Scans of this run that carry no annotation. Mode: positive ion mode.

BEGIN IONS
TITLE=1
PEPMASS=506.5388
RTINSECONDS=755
62.9563 8
111.1262 9
118.0064 10
121.1145 12
224.2596 8
238.2787 20
239.2524 8
239.2816 10
250.2755 100
251.2811 21
252.2893 15
264.2110 8
264.2953 27
268.2885 21
278.3114 8
282.3079 8
367.3258 8
506.5385 10
END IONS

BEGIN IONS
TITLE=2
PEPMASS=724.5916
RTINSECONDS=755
133.1147 10
149.1465 8
161.1497 8
184.0914 24
203.1986 14
266.3112 12
269.2537 8
279.2947 16
292.3298 7
337.3046 100
338.3077 13
339.3205 21
361.3067 69
362.3085 18
364.2939 21
390.3114 16
585.5760 21
586.5807 10
END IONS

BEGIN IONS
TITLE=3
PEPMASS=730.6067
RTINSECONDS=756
121.1141 13
123.1295 10
135.1310 11
184.0912 83
253.2770 12
306.3061 11
327.3222 8
337.3041 55
338.3056 39
339.3210 81
340.3233 35
390.3113 21
391.3152 10
392.3301 16
587.5885 8
589.5714 100
590.5742 67
591.5822 9
END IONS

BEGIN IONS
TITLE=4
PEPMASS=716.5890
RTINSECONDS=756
95.0965 4
96.1059 2
109.1104 3
125.0134 3
135.1289 4
147.1301 3
149.1472 3
184.0915 100
185.0951 9
239.2570 7
263.2554 2
265.2762 3
307.3137 3
339.3206 5
575.5530 36
576.5609 10
577.5697 12
578.5704 4
END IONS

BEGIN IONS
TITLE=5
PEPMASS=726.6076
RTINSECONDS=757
95.0947 6
107.0963 5
119.0979 6
133.1145 5
263.2620 5
279.2945 6
292.3269 7
306.3064 6
337.3055 100
338.3079 26
339.3190 19
361.3073 24
362.3096 5
364.2949 8
390.3120 19
585.5765 13
586.5762 8
589.5717 9
END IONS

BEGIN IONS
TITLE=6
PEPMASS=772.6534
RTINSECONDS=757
164.0258 4
173.1468 4
184.0916 100
185.0951 8
186.0946 4
337.3031 12
339.3187 13
340.3252 4
385.3090 3
387.3242 11
390.3132 6
628.5966 17
629.6064 7
631.6191 19
632.6242 8
633.6413 5
729.5472 5
772.6578 5
END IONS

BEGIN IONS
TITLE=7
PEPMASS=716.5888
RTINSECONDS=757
109.1147 3
123.1274 4
125.0107 7
135.1308 3
184.0921 100
184.1308 5
239.2566 4
263.2619 7
306.3075 5
307.3159 3
313.3021 3
339.3233 6
573.5439 3
575.5555 32
576.5544 15
577.5681 19
578.5671 6
579.5787 4
END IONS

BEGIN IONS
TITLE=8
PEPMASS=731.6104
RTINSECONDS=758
107.1007 9
109.1116 14
121.1123 9
137.1457 11
184.0914 97
265.2723 9
307.3277 10
337.3057 42
338.3077 36
339.3200 100
340.3232 27
341.3283 15
391.3159 9
392.3269 21
587.5809 21
589.5729 96
590.5747 42
591.5899 9
END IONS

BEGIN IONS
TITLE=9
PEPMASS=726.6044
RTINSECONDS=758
109.1118 5
121.1127 5
133.1155 6
263.2606 5
266.3059 5
292.3248 8
305.3108 5
306.3058 5
337.3036 100
338.3074 22
339.3181 26
361.3061 13
362.3060 5
364.2920 6
390.3111 18
391.3152 5
585.5722 8
589.5685 6
END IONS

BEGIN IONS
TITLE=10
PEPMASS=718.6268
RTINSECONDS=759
95.0936 3
137.1479 3
184.0902 100
185.0923 4
218.8883 2
282.3008 3
308.3220 2
313.3048 2
313.3562 2
339.3170 4
575.5510 22
576.5538 12
577.5643 23
578.5696 8
579.5682 5
579.6006 2
580.5782 2
718.6365 6
END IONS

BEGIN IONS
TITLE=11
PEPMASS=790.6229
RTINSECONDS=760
123.1307 1
125.0112 2
184.0903 100
185.0933 10
186.0948 4
265.2738 1
339.3184 1
341.3332 2
352.3163 2
605.6000 17
606.6024 8
607.6089 1
651.5888 5
652.5909 2
788.6833 3
END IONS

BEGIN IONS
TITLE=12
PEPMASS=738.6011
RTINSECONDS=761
105.0789 19
109.1114 11
111.1275 12
131.0966 11
133.1136 17
155.0227 10
161.1501 11
163.1657 9
184.0921 58
203.1951 15
231.9585 9
293.3091 18
308.3202 9
330.3050 10
361.3045 100
362.3063 23
378.3063 27
601.5691 86
END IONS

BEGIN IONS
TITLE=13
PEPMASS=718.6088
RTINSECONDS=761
95.0934 3
109.1157 4
121.1141 3
123.1273 4
125.0113 4
177.1740 3
184.0903 100
185.0945 6
263.2662 3
265.2743 4
283.3153 3
308.3212 4
339.3178 9
575.5506 21
576.5490 11
577.5650 66
578.5701 31
579.5765 8
END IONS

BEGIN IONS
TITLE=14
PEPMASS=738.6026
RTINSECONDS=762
119.0969 11
133.1115 17
145.1154 11
164.0239 10
184.0893 77
185.1453 12
189.1791 12
199.1615 10
203.1965 13
269.2515 15
280.3250 14
287.2593 13
293.3089 13
361.3042 100
362.3131 16
378.3061 33
379.3218 10
601.5696 44
END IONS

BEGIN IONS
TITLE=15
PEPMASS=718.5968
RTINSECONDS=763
95.0963 4
109.1101 4
135.1313 3
149.1459 5
184.0906 45
185.0920 3
239.2589 4
240.2650 3
247.2641 4
265.2776 9
308.3214 5
313.3037 7
339.3199 5
575.5477 8
576.5530 3
577.5656 100
578.5696 38
579.5753 10
END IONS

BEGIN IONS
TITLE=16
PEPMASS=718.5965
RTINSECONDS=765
109.1124 4
121.1128 2
123.1285 3
135.1288 3
149.1448 3
184.0902 19
239.2588 6
247.2637 3
265.2751 10
282.3040 2
308.3193 6
313.2976 5
339.3192 5
340.3214 2
575.5504 5
577.5655 100
578.5684 41
579.5710 10
END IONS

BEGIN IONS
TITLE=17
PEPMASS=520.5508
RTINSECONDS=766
121.1134 6
184.0954 12
185.8171 7
193.2053 6
196.1814 6
215.1101 7
252.2899 8
255.1917 6
257.2886 6
263.2760 6
263.9893 9
264.2907 100
265.2950 23
282.3069 16
335.3330 8
347.2011 6
468.6862 6
501.9543 6
END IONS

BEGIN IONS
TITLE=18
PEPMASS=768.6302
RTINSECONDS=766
125.0087 5
133.1121 2
184.0898 100
184.1369 2
185.0941 5
203.1977 6
267.2913 2
310.3368 2
330.3077 3
341.3344 18
342.3375 3
361.3143 2
626.5743 2
627.5846 31
627.6655 2
628.5873 17
629.5933 6
631.6178 2
END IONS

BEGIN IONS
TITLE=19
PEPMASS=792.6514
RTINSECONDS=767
125.0103 3
146.9954 3
184.0903 100
185.0940 10
186.0947 3
265.2724 2
267.2944 3
339.3224 2
341.3328 3
352.3149 2
358.3455 3
605.6004 22
606.6030 12
607.6071 2
651.5869 3
653.6022 6
654.6054 2
792.6569 5
END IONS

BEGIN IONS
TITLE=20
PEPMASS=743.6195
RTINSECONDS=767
97.1119 3
109.1128 4
111.1275 3
123.1290 3
163.1656 3
164.0241 8
184.0903 100
185.0933 7
265.2762 4
308.3175 3
339.3174 6
363.3083 3
601.5682 25
602.5711 14
603.5792 21
604.5878 7
605.5991 40
606.5987 6
END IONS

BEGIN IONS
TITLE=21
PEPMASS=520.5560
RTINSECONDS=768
107.0980 1
110.1080 1
149.1465 2
211.2244 1
252.2911 19
253.2946 5
256.2869 2
264.2935 100
265.2968 26
266.2546 1
266.2978 2
282.3050 20
283.3079 5
490.5475 2
502.5483 2
END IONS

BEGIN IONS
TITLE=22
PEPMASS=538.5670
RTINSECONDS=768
252.2927 12
253.2955 2
256.2878 2
264.2947 100
265.2971 19
266.3003 2
282.3058 15
283.3084 3
502.5424 1
520.5549 3
END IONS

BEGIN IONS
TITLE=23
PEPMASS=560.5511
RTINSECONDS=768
131.1065 4
135.0922 3
139.0462 4
177.8232 3
262.2692 4
279.2065 3
281.0364 4
285.2811 3
312.9105 3
361.2097 3
371.1988 3
449.9156 4
539.5617 3
544.5415 3
546.5565 3
547.5096 3
557.4758 3
560.5501 100
END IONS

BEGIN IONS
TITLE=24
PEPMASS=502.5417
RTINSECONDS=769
89.0119 4
95.0951 8
135.1292 12
163.1693 5
183.2315 5
195.0123 6
264.2929 100
265.2993 19
266.3022 6
336.2131 7
361.3077 5
441.3009 5
454.4512 6
470.3692 5
482.4744 5
500.2756 5
500.4312 5
500.4935 6
END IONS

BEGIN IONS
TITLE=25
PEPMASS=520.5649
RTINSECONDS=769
252.2951 14
253.2981 3
256.2898 2
264.2965 100
265.2999 23
266.3015 2
282.3086 14
283.3111 3
520.5623 1
END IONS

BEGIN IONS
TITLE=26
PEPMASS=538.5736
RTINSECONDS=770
252.2956 23
253.2987 4
256.2907 3
264.2992 100
264.8288 3
265.3006 40
266.3030 3
282.3094 33
283.3123 5
502.5482 2
520.5621 5
521.5646 1
END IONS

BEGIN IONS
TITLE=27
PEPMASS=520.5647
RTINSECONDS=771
121.1183 1
252.2942 12
253.2988 2
256.2891 2
264.2963 100
265.2992 18
266.3038 2
282.3079 16
283.3097 3
520.5590 2
END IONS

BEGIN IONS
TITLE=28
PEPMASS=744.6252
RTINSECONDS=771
95.0982 5
109.1156 8
121.1192 5
135.1329 9
165.1793 5
184.0932 100
185.0959 4
247.2676 8
265.2809 19
306.3106 4
308.3288 8
339.3227 8
601.5790 13
603.5911 62
604.5969 32
605.6074 37
606.6090 16
742.6442 7
END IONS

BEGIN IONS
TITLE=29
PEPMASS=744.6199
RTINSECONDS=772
95.0944 7
109.1138 11
121.1132 8
135.1320 8
184.0918 74
185.0929 9
189.1884 5
247.2643 10
265.2778 18
266.2798 5
308.3238 10
339.3209 7
601.5717 15
602.5720 6
603.5895 100
604.5910 43
605.6013 31
606.6063 8
END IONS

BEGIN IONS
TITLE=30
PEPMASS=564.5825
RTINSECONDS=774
250.2769 12
251.2808 3
252.2913 6
253.2973 2
262.2777 100
263.2800 23
264.2935 38
265.2964 9
266.3004 2
280.2888 16
281.2917 4
282.3047 5
284.3213 3
290.3105 2
516.5632 2
528.5563 2
546.5702 4
547.5803 3
END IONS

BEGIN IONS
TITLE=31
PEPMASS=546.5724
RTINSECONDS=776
102.1392 10
121.1186 10
156.9275 10
217.1393 8
250.2798 10
252.2907 24
262.2780 97
263.2793 18
264.2923 100
265.2971 22
266.2972 8
280.2910 12
281.2859 8
282.3072 27
290.3103 12
363.3354 9
385.2112 9
489.0013 8
END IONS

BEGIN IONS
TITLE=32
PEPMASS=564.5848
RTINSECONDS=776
95.0970 2
109.1109 2
250.2754 8
252.2908 14
253.2962 2
262.2770 90
263.2789 16
264.2932 100
265.2968 24
280.2897 19
281.2920 4
282.3057 23
283.3113 4
284.3204 4
290.3112 6
291.3134 3
546.5751 5
547.5735 3
END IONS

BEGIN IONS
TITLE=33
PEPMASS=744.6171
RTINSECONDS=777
93.0799 4
109.1118 4
121.1139 5
123.1284 7
135.1307 8
149.1472 5
165.1806 3
184.0906 20
247.2618 6
265.2764 21
266.2809 7
308.3223 10
339.3199 8
601.5688 3
603.5862 100
604.5895 44
605.5973 15
606.6014 3
END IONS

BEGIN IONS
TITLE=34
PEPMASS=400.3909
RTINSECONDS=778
95.0967 7
121.0768 7
131.9884 7
149.9982 6
184.0950 19
200.0375 7
262.2823 6
263.1317 7
264.2920 8
275.1581 7
278.1736 7
309.3051 9
312.2171 8
369.1476 7
374.0024 7
384.3803 10
385.3631 7
400.3922 100
END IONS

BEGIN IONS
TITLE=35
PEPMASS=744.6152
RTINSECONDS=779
121.1128 2
135.1313 4
149.1464 2
151.1603 2
165.1796 3
184.0902 14
247.2637 4
265.2760 15
266.2794 6
306.3075 3
308.3224 7
337.3020 2
339.3178 9
601.5653 2
603.5851 100
604.5880 44
605.5959 13
606.5997 5
END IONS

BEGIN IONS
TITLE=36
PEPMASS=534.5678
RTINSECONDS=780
123.0927 10
137.8664 10
161.1432 10
165.1446 11
167.1174 12
252.2933 11
256.2721 11
264.2924 100
264.3244 10
265.3055 16
272.3322 11
278.3069 36
282.3022 21
302.3206 13
338.8185 14
449.2427 11
520.5602 12
532.4343 12
END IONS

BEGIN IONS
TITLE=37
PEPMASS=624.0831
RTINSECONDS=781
245.9604 2
271.9576 2
331.9802 2
351.9845 2
394.0051 4
414.0118 3
416.0046 3
456.0235 3
457.0249 2
458.0241 2
476.0348 5
478.0312 6
540.0490 18
541.0537 2
558.0606 3
559.0668 2
622.0811 100
624.0881 2
END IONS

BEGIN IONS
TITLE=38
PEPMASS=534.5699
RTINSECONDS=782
109.1170 11
137.0931 10
177.0892 13
182.2099 10
200.2429 11
224.7383 12
253.2959 16
262.2766 13
264.2936 100
265.2931 27
266.2982 10
271.1404 12
278.3103 16
280.2885 17
282.3059 39
336.3544 12
471.4808 11
520.5605 12
END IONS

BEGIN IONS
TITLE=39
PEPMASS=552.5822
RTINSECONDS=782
135.1300 2
250.2748 4
251.2820 2
252.2917 12
253.2960 6
264.2928 100
265.2959 21
266.3071 7
278.3088 42
279.3134 9
280.3179 2
282.3043 15
283.3064 4
296.3217 9
297.3234 2
298.3297 2
534.5688 5
535.5760 2
END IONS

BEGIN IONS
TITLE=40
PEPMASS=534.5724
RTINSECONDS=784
250.2795 9
251.2898 5
251.7658 5
252.2915 15
262.9424 5
264.2926 100
265.2965 11
266.3063 8
268.2878 6
270.3030 11
278.3120 33
279.3155 9
282.3082 24
283.3105 5
296.3210 15
297.3247 5
318.8280 5
532.4221 5
END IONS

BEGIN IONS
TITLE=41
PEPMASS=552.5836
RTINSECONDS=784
121.1126 2
135.1280 2
250.2749 8
252.2918 12
253.2949 3
264.2936 100
265.2965 18
266.3068 7
267.3130 2
268.2877 2
270.3004 2
278.3102 33
279.3132 9
282.3062 16
283.3110 4
296.3237 5
297.3262 3
534.5727 4
END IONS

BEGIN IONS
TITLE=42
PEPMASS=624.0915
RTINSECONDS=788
247.9549 2
331.9842 3
351.9906 2
352.9841 2
392.0224 1
394.0071 4
412.0154 1
414.0136 5
416.0070 3
456.0253 2
476.0359 2
478.0334 5
540.0535 15
541.0521 2
558.0679 5
622.0836 100
622.2007 2
624.0888 3
END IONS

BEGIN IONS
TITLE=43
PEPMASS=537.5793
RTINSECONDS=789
95.1008 7
123.1308 9
130.0772 8
228.1155 9
252.2906 13
264.2915 71
265.2940 16
266.3091 11
281.3199 19
281.3473 8
282.3034 100
283.3105 23
299.3317 13
300.3179 10
310.3413 18
349.2950 10
503.5501 7
535.3818 25
END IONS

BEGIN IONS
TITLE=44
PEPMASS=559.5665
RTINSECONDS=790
111.0925 3
151.1645 4
191.0187 2
235.1647 4
363.0326 3
398.9836 2
401.3775 2
442.4830 2
455.3156 4
513.4371 2
514.6084 2
536.4120 3
544.2905 2
549.3712 3
557.3486 2
557.4933 2
557.5284 4
559.5662 100
END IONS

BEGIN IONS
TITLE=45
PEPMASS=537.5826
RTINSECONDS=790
79.9473 3
188.1394 3
253.2914 3
255.3076 3
262.2817 3
263.8131 4
264.2938 20
265.2978 3
278.3102 3
281.3214 19
282.3051 100
283.3091 21
284.3099 4
299.3318 21
300.3361 10
301.3499 4
535.3703 9
535.5422 3
END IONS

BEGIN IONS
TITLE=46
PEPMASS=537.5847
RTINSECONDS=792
76.9197 5
95.0954 5
185.0500 5
252.2913 6
262.2779 8
264.2928 29
265.2963 7
281.3271 10
282.3061 100
283.3078 29
299.3354 11
299.8054 5
310.3426 9
381.8376 7
447.3105 5
508.4329 6
535.3726 17
537.5870 6
END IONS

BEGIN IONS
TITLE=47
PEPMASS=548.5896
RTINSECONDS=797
121.1255 9
169.0257 10
208.1257 10
233.2096 9
252.2907 10
264.2940 100
265.2971 35
282.3073 12
292.3265 42
293.3233 22
310.3456 19
337.1291 11
349.2515 9
349.3184 10
363.2721 12
494.0577 10
545.4547 10
548.5854 9
END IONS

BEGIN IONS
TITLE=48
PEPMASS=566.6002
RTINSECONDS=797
236.2583 4
252.2924 13
253.2976 3
264.2936 100
265.2974 24
266.3000 3
280.3287 3
282.3065 18
283.3106 3
284.3213 4
292.3273 28
293.3304 10
294.3330 2
310.3413 7
311.3447 2
530.5814 2
548.5895 4
549.5915 2
END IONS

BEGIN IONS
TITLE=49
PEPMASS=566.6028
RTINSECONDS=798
163.1647 2
236.2600 7
237.2630 3
252.2925 14
253.2978 3
264.2939 100
265.2972 21
266.2982 5
280.3250 3
282.3068 17
283.3083 4
284.3218 2
292.3276 30
293.3307 6
310.3383 6
311.3411 2
518.5708 2
548.5892 3
END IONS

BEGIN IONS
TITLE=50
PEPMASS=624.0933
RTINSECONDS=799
168.0193 2
212.9350 2
289.9724 3
331.9883 3
332.9662 3
351.9971 2
372.0064 2
394.0054 5
414.0157 4
416.0119 2
456.0294 4
476.0394 4
478.0317 5
540.0550 12
541.0623 3
558.0697 4
622.0866 100
624.0944 6
END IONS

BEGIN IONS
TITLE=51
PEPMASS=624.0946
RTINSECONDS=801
126.0082 2
267.9731 2
271.9678 2
311.9777 2
331.9877 4
394.0074 6
414.0139 3
416.0188 2
456.0328 4
458.0279 3
476.0394 4
478.0337 7
540.0579 20
541.0547 3
558.0701 5
559.0718 2
622.0892 100
624.0941 3
END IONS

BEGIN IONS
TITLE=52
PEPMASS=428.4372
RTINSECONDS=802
103.1403 4
135.1365 5
143.0172 4
147.1329 4
149.0051 4
151.0284 5
159.1324 4
166.0877 4
167.0884 4
196.2256 5
200.1462 5
203.0873 4
261.2066 4
311.3337 4
352.1132 4
389.7114 4
403.9907 4
428.4362 100
END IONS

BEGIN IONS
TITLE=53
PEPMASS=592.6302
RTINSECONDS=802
147.1401 8
161.1651 8
179.1280 10
234.2468 8
239.0755 8
250.2828 12
262.2833 100
263.2853 30
264.2992 12
280.2945 17
281.2986 17
296.1287 8
360.2390 7
421.2682 7
561.3846 10
589.3627 7
589.4785 10
590.4797 15
END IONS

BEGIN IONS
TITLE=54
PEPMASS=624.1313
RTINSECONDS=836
100.0157 3
204.0012 3
233.8530 3
307.2182 3
332.0033 5
352.0173 5
372.0277 4
412.0399 4
412.4435 3
414.0503 4
476.0733 4
478.0638 7
479.0636 3
540.0867 15
558.0995 7
622.1243 100
622.2240 3
624.1299 4
END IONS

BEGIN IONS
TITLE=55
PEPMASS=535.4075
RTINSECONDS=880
110.0882 11
199.0909 6
210.1832 10
258.1465 7
267.1638 8
318.8419 11
336.8552 6
390.2200 12
463.2916 9
471.8671 12
487.4310 10
489.8962 6
497.2584 9
511.4054 5
532.4828 11
535.4094 100
END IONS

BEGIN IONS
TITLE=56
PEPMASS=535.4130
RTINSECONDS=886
165.1146 10
263.1008 21
264.3146 13
345.2653 12
356.2067 12
408.8663 9
409.2460 8
410.2784 7
428.0344 7
453.8880 11
496.3636 9
527.9733 10
532.3400 8
533.4176 8
535.4100 100
END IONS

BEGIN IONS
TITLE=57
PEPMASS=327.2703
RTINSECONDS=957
126.9832 8
191.1656 9
202.0801 8
204.8789 9
205.1451 9
212.9030 12
214.2742 8
215.9177 16
230.9065 10
232.8983 12
233.9441 9
238.9059 9
241.2940 9
242.1839 8
245.9214 9
263.9226 8
325.2554 19
327.2697 100
END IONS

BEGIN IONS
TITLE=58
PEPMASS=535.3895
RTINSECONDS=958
126.0441 10
170.0770 13
183.0817 9
214.1200 6
252.1595 7
264.3061 17
265.3033 9
282.3305 8
305.0280 10
339.2019 6
341.2920 7
373.2403 8
396.7693 10
474.4251 7
489.4014 6
533.2818 6
533.4884 8
535.3907 100
END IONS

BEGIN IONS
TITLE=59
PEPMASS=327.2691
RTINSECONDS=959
109.0953 11
119.1035 11
125.9873 12
158.1870 11
158.9806 11
173.1590 10
192.8984 15
193.8920 10
210.9076 14
214.2028 12
215.9171 10
229.2011 12
238.9603 11
269.8504 14
283.2342 10
285.2753 11
325.2501 37
327.2680 100
END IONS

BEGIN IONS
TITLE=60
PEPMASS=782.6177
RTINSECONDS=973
121.1117 3
146.9930 100
184.0870 45
185.0918 3
239.2564 5
441.2686 4
467.2855 6
577.5565 30
578.5605 12
579.5612 4
597.5188 3
599.5391 65
600.5433 28
601.5450 9
723.5403 49
724.5424 28
725.5449 6
782.6180 89
END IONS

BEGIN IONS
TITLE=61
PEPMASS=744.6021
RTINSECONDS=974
95.0955 3
123.1245 3
149.1416 5
184.0870 70
247.2616 7
249.2744 3
263.2590 5
265.2687 9
267.2848 3
306.3010 4
308.3160 7
337.2997 4
339.3103 9
341.3264 3
603.5740 100
604.5751 51
605.5823 19
606.5920 9
END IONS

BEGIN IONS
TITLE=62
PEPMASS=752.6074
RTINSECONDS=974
121.1119 9
133.1112 9
146.9937 26
164.0178 10
171.1269 12
203.1947 9
294.3369 11
307.3209 22
361.2972 100
362.2997 32
363.3083 11
392.3170 23
393.3187 10
551.5361 10
573.5194 11
611.5787 9
697.5256 12
709.5606 8
END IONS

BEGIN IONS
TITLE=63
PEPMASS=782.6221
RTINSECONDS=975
146.9942 100
147.9969 2
184.0874 15
239.2556 2
265.2723 4
441.2684 2
467.2881 5
577.5592 28
578.5611 12
579.5656 3
599.5425 53
600.5457 19
601.5482 5
723.5424 51
724.5472 23
725.5509 5
780.6024 2
782.6210 71
END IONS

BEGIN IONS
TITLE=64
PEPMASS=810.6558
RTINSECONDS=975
120.9761 2
125.0095 3
146.9941 13
184.0882 100
185.0913 7
208.0143 10
599.5413 2
603.5719 3
605.5971 2
625.5579 5
626.5601 2
627.5742 3
723.5440 2
749.5605 3
750.6172 2
782.6187 3
808.6400 4
810.6571 7
END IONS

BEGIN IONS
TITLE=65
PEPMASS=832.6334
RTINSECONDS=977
146.9924 83
184.0871 37
341.3271 8
469.2953 6
489.2683 9
627.5739 22
628.5778 9
649.5557 100
650.5595 46
651.5619 13
652.6426 12
653.6434 7
773.5563 62
774.5596 35
775.5668 7
776.6385 19
777.6498 7
832.6348 65
END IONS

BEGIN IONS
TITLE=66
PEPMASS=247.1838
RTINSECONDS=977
61.0295 4
107.0685 20
110.9850 3
112.8777 3
119.0572 4
122.9779 6
124.0967 100
125.0988 20
147.1021 4
148.0974 34
149.0826 3
149.1002 4
163.0939 4
164.9064 4
165.1248 14
189.1249 8
202.1160 4
206.1548 8
END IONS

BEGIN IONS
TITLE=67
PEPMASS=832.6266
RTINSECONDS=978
95.0939 5
146.9920 73
147.9933 6
184.0849 88
341.3266 12
489.2666 7
627.5650 20
628.5663 11
649.5515 100
650.5557 33
651.5588 10
652.6385 11
748.5233 6
773.5499 56
774.5535 30
776.6390 14
777.6326 5
832.6259 76
END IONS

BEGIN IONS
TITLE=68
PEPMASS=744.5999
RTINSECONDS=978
95.0908 3
109.1093 4
111.1266 3
125.0097 2
135.1237 2
177.1761 2
184.0853 100
185.0878 4
247.2566 2
263.2540 3
265.2698 11
306.2933 2
308.3132 3
339.3098 4
603.5658 41
603.6399 3
604.5726 20
605.5759 13
END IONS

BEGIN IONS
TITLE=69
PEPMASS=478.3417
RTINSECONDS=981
121.1063 17
147.0049 13
158.9737 18
163.0186 31
165.1759 13
210.9376 13
256.9456 14
265.2587 16
306.9939 14
332.0676 13
337.2884 20
337.8374 14
338.2851 16
339.2971 100
340.3049 30
419.2701 17
471.1844 16
478.3383 64
END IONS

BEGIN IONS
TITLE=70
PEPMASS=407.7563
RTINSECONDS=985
125.0005 54
137.0038 15
140.9997 17
163.0173 100
166.0638 15
170.9978 19
181.0293 31
184.0752 68
185.0115 24
213.0406 17
256.0059 26
264.2698 30
327.1599 19
333.1521 24
335.1682 50
337.1832 59
355.1929 53
356.1993 18
END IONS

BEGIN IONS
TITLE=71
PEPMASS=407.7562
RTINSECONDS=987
104.1075 18
125.0010 63
151.0208 17
163.0171 90
181.0302 29
184.0740 90
237.9913 20
256.0052 22
264.2705 25
309.1545 17
313.2086 18
333.1520 43
335.1691 54
337.1830 63
353.1791 41
354.1957 22
355.1937 100
356.1977 28
END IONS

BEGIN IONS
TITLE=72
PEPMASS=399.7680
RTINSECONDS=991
98.9614 24
100.9583 19
113.9651 20
115.9617 100
117.9616 22
125.0034 20
163.0155 35
166.0655 19
184.0742 22
208.9313 20
254.9254 19
313.2083 27
321.2133 52
331.2198 21
339.2201 82
340.2256 22
353.9627 22
375.9519 21
END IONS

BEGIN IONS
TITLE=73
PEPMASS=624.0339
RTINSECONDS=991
269.9368 2
289.9435 1
331.9536 2
351.9606 2
353.9566 2
393.9686 4
413.9784 3
415.9710 3
455.9872 3
457.9861 2
475.9930 3
477.9870 6
478.9880 1
540.0058 13
541.0068 3
558.0151 4
622.0289 100
624.0319 3
END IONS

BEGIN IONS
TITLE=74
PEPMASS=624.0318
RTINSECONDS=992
289.9435 2
291.9388 1
331.9557 2
333.9529 2
351.9616 2
393.9718 5
411.9790 1
413.9767 3
415.9731 3
455.9870 3
457.9833 2
475.9924 4
477.9902 6
540.0054 16
541.0065 3
558.0157 7
622.0288 100
624.0336 3
END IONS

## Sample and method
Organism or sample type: Homo sapiens
Acquired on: maXis
Method: organic extract, maXis
Material: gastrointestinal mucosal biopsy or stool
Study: Human dataset
Accession: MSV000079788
